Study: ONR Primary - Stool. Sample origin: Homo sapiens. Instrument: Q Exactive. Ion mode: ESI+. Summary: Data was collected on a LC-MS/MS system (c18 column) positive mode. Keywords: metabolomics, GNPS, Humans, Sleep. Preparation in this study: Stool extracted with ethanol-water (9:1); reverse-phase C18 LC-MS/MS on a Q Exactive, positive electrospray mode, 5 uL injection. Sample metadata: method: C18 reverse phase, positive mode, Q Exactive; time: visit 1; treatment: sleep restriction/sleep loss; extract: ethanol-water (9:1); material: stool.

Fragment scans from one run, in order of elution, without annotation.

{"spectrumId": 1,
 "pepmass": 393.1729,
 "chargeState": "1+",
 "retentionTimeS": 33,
 "ms2": [[70.066, 0.05], [84.081, 0.11], [88.941, 0.05], [105.070, 0.28], [393.167, 1.00]]}

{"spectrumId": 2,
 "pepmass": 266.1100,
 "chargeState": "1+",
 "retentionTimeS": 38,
 "ms2": [[78.957, 0.04], [84.081, 0.16], [100.989, 0.04], [137.107, 0.05], [150.066, 0.17], [162.077, 0.05], [202.098, 0.07], [213.262, 0.04], [220.108, 1.00], [221.163, 0.07], [254.825, 0.04]]}

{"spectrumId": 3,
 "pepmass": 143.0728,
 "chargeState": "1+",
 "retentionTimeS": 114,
 "ms2": [[56.965, 0.04], [57.034, 0.04], [84.960, 1.00], [85.028, 0.05], [97.008, 0.20], [98.060, 0.03], [102.970, 0.22], [115.054, 0.04], [117.070, 0.03], [120.024, 0.54], [120.981, 0.08], [135.943, 0.03], [143.073, 0.33]]}

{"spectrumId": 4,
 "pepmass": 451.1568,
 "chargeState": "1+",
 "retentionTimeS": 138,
 "ms2": [[58.082, 0.04], [112.109, 0.05], [175.136, 0.05], [195.065, 0.56], [196.068, 0.07], [323.918, 0.05], [416.745, 0.06], [451.157, 1.00]]}

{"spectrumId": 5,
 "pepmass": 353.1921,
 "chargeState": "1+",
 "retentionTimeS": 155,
 "ms2": [[70.065, 0.02], [103.976, 0.02], [140.071, 0.02], [152.071, 0.02], [177.106, 0.02], [353.193, 1.00]]}

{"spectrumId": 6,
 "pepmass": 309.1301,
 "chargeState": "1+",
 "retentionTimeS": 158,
 "ms2": [[84.081, 0.08], [211.074, 0.07], [247.131, 0.09], [309.130, 1.00]]}

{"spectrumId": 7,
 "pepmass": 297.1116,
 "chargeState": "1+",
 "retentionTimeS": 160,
 "ms2": [[84.081, 0.04], [123.044, 0.78], [141.065, 0.09], [145.064, 0.20], [149.060, 0.26], [159.081, 0.05], [161.060, 0.24], [187.075, 0.38], [223.110, 0.03], [227.107, 0.04], [237.091, 0.05], [251.107, 0.04], [255.101, 0.11], [272.311, 0.03], [279.101, 0.83], [280.103, 0.05], [297.110, 1.00]]}

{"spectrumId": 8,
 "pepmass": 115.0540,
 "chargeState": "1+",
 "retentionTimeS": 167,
 "ms2": [[56.965, 0.01], [57.935, 0.02], [69.034, 0.01], [69.070, 0.01], [70.065, 0.21], [72.937, 0.42], [73.938, 0.08], [74.938, 0.16], [90.948, 0.15], [91.948, 0.04], [92.948, 0.04], [108.958, 0.02], [115.054, 1.00]]}

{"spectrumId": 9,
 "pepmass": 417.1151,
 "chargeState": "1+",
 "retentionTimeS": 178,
 "ms2": [[80.082, 0.02], [84.081, 0.02], [107.049, 0.02], [145.064, 0.02], [167.069, 0.13], [173.059, 0.08], [181.049, 0.10], [220.033, 0.10], [233.081, 0.12], [246.117, 0.02], [273.122, 0.02], [288.125, 0.02], [353.397, 0.02], [417.114, 1.00]]}

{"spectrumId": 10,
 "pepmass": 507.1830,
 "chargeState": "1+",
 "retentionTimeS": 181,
 "ms2": [[60.053, 0.12], [135.990, 0.15], [404.401, 0.18], [441.807, 0.18], [507.186, 1.00]]}

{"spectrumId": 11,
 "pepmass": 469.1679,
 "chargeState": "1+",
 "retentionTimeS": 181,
 "ms2": [[63.064, 0.03], [74.108, 0.03], [83.010, 0.03], [113.021, 0.04], [115.992, 0.04], [185.042, 0.08], [232.070, 0.04], [421.237, 0.03], [469.169, 1.00]]}

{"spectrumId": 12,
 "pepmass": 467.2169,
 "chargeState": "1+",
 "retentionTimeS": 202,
 "ms2": [[59.017, 0.12], [110.071, 0.57], [156.077, 1.00], [174.103, 0.12], [180.101, 0.17], [213.241, 0.12], [262.957, 0.13], [291.042, 0.12], [351.176, 0.20]]}

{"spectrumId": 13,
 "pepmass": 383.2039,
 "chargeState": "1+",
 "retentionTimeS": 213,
 "ms2": [[84.081, 0.08], [126.092, 0.08], [197.060, 0.05], [365.195, 0.08], [383.201, 1.00]]}

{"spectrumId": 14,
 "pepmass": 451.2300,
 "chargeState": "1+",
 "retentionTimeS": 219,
 "ms2": [[56.037, 0.50], [84.081, 1.00], [95.085, 0.57], [103.053, 0.61], [180.101, 0.77], [264.067, 0.68], [295.150, 0.70], [364.863, 0.75], [421.223, 0.78], [433.257, 0.96]]}

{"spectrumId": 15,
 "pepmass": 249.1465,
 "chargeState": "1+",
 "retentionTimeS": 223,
 "ms2": [[51.950, 0.06], [57.080, 0.06], [64.012, 0.06], [93.070, 0.08], [95.086, 0.06], [107.085, 0.16], [109.029, 0.06], [119.086, 0.09], [121.064, 0.09], [121.101, 0.07], [123.080, 0.07], [128.135, 0.06], [131.086, 0.07], [149.035, 0.07], [149.096, 0.06], [159.080, 0.06], [161.096, 0.09], [163.111, 0.08], [189.127, 0.13], [191.106, 0.09], [231.137, 0.08], [249.147, 1.00]]}

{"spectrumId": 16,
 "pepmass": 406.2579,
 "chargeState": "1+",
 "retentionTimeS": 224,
 "ms2": [[130.065, 0.03], [144.081, 0.08], [261.102, 0.79], [262.105, 0.07], [287.138, 0.03], [289.095, 0.13], [330.931, 0.02], [360.169, 0.03], [406.259, 1.00]]}

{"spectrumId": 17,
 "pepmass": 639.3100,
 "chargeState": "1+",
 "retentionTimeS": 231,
 "ms2": [[52.946, 0.05], [180.103, 0.10], [212.066, 0.80], [219.087, 0.06], [224.065, 0.95], [227.252, 0.07], [262.710, 0.06], [337.149, 0.11], [345.154, 1.00], [389.145, 0.67], [470.240, 0.23], [514.231, 0.52], [620.780, 0.08]]}

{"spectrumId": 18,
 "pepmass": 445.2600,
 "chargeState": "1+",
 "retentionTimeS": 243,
 "ms2": [[79.962, 0.05], [83.085, 0.12], [123.080, 0.06], [125.922, 0.05], [242.165, 0.05], [377.781, 0.05], [445.256, 1.00]]}

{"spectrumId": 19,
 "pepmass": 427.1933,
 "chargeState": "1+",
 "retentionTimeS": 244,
 "ms2": [[71.988, 0.03], [79.037, 0.02], [83.086, 0.04], [84.088, 0.03], [122.096, 0.03], [122.115, 0.03], [126.091, 0.04], [197.080, 0.05], [211.094, 0.06], [231.910, 0.03], [267.121, 0.07], [294.219, 0.03], [301.190, 0.05], [341.342, 0.04], [427.191, 1.00]]}

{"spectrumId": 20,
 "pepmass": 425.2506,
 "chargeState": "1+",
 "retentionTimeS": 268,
 "ms2": [[55.055, 0.49], [68.026, 0.39], [81.070, 0.49], [83.086, 0.37], [84.081, 0.52], [95.086, 0.81], [107.086, 1.00], [109.065, 0.45], [111.081, 0.60], [119.085, 0.37], [125.096, 0.47], [135.117, 0.46], [137.060, 0.47], [213.111, 0.53], [224.814, 0.49], [249.784, 0.45], [269.136, 0.79]]}

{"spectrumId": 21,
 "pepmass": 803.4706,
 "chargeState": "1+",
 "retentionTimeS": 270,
 "ms2": [[50.004, 0.06], [51.004, 0.05], [137.917, 0.06], [148.112, 0.28], [180.102, 1.00], [181.049, 0.09], [303.169, 0.37], [305.184, 0.12], [387.217, 0.14], [475.152, 0.07], [513.304, 0.08], [603.665, 0.07]]}

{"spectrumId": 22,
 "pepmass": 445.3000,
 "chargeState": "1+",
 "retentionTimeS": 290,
 "ms2": [[99.044, 0.05], [107.086, 0.07], [119.086, 0.06], [125.096, 0.11], [202.083, 0.12], [311.874, 0.07], [368.870, 0.07], [445.305, 1.00]]}

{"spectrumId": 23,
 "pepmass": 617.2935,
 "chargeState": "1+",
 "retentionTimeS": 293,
 "ms2": [[58.923, 0.04], [118.092, 0.04], [125.059, 0.04], [148.076, 1.00], [166.086, 0.33], [236.756, 0.04], [273.159, 0.05], [301.154, 0.18], [329.916, 0.04], [530.928, 0.04]]}

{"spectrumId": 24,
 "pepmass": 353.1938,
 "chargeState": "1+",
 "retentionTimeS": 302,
 "ms2": [[67.055, 0.02], [79.054, 0.03], [81.070, 0.03], [93.070, 0.03], [95.085, 0.05], [112.068, 0.03], [193.049, 0.02], [353.194, 1.00]]}

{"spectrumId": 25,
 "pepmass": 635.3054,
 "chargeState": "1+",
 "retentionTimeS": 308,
 "ms2": [[55.012, 0.05], [74.879, 0.04], [97.101, 0.06], [100.034, 0.05], [108.146, 0.05], [189.112, 0.06], [224.060, 0.20], [227.129, 0.11], [254.067, 0.06], [258.226, 0.06], [301.919, 0.06], [331.134, 0.07], [349.144, 1.00], [367.154, 0.31], [378.101, 0.06], [438.502, 0.05], [570.384, 0.06]]}

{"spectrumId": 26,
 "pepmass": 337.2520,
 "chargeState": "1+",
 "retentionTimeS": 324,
 "ms2": [[81.070, 0.08], [95.085, 0.09], [107.086, 0.10], [119.085, 0.08], [121.101, 0.07], [131.085, 0.09], [133.101, 0.07], [143.086, 0.10], [145.101, 0.20], [147.117, 0.09], [157.101, 0.07], [159.117, 0.10], [183.117, 0.07], [185.133, 0.07], [197.133, 0.08], [199.148, 0.10], [209.133, 0.29], [211.148, 0.09], [223.148, 0.09], [225.164, 0.10], [227.143, 0.22], [237.163, 0.12], [255.174, 0.20], [263.179, 0.07], [293.226, 0.08], [309.257, 0.18], [319.242, 0.38], [337.255, 1.00]]}

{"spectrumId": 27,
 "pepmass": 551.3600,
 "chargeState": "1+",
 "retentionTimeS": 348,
 "ms2": [[118.891, 0.07], [124.075, 0.08], [136.112, 0.39], [180.102, 1.00], [209.910, 0.07], [254.837, 0.07], [259.180, 0.30], [305.189, 0.07], [420.212, 0.07], [433.188, 0.07]]}

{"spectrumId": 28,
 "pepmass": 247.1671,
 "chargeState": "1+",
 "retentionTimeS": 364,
 "ms2": [[98.984, 0.19], [107.086, 0.04], [124.087, 1.00], [150.944, 0.04], [178.208, 0.05], [247.169, 0.23]]}

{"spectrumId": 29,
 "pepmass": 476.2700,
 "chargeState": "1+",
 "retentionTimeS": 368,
 "ms2": [[57.070, 0.04], [69.070, 0.03], [71.086, 0.04], [81.070, 0.04], [95.086, 0.06], [120.966, 0.17], [125.096, 0.03], [149.134, 0.03], [164.008, 0.05], [176.993, 0.05], [195.003, 0.18], [313.273, 0.50], [415.220, 0.24], [433.232, 1.00], [476.271, 0.16]]}

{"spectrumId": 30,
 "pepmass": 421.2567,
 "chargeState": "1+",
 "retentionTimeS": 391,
 "ms2": [[95.086, 0.17], [146.982, 1.00], [184.882, 0.16], [321.142, 0.69], [341.266, 0.24]]}
